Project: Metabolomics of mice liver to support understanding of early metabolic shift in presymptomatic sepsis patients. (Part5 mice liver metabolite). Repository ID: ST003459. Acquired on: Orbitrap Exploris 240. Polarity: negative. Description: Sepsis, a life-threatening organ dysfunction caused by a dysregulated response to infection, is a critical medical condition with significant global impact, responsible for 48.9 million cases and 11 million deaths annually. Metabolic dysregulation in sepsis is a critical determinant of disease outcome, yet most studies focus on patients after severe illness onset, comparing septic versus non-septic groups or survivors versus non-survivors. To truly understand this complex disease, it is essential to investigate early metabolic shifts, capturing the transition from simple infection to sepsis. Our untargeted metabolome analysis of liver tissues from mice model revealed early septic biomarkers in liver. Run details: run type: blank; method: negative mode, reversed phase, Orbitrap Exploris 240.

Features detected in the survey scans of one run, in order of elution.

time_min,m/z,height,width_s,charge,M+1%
13.20,407.879,3.4e4,4,-,-
13.20,178.904,3.4e4,23,-,-
13.21,754.739,4.9e4,17,-,-
13.21,308.864,4.5e4,23,-,-
13.21,266.896,3.9e4,9,-,-
13.21,119.033,3.0e4,18,-,-
13.21,199.851,2.8e4,6,-,-
13.21,321.889,2.6e4,11,-,-
13.21,75.009,2.5e4,5,-,-
13.22,187.097,3.5e4,6,-,-
13.22,579.812,3.4e4,11,-,-
13.22,342.825,3.2e4,3,-,-
13.22,261.881,3.1e4,14,-,-
13.22,482.811,3.1e4,24,-,-
13.22,218.868,3.1e4,9,-,-
13.22,369.877,3.0e4,7,-,-
13.22,232.840,2.4e4,8,-,-
13.24,102.934,7.7e4,13,-,-
13.24,100.953,4.0e4,12,-,-
13.24,474.781,3.9e4,7,-,-
13.24,157.863,3.2e4,6,-,-
13.24,306.908,3.2e4,20,-,-
13.24,159.008,2.8e4,4,-,-
13.25,206.855,4.9e4,86,-,-
13.25,672.780,4.5e4,39,-,-
13.25,233.890,4.4e4,79,-,-
13.25,216.870,4.1e4,47,-,-
13.25,355.850,3.9e4,18,-,-
13.25,464.802,3.5e4,27,-,-
13.25,244.884,3.2e4,13,-,-
13.25,130.984,3.1e4,5,-,-
13.25,191.946,3.1e4,18,-,-
13.25,556.719,3.1e4,8,-,-
13.25,215.862,2.9e4,12,-,-
13.25,612.749,2.8e4,7,-,-
13.25,450.842,2.7e4,7,-,-
13.25,330.827,2.6e4,6,-,-
13.27,624.755,4.0e4,50,-,-
13.27,181.907,3.7e4,11,-,-
13.28,175.962,6.9e4,30,-,-
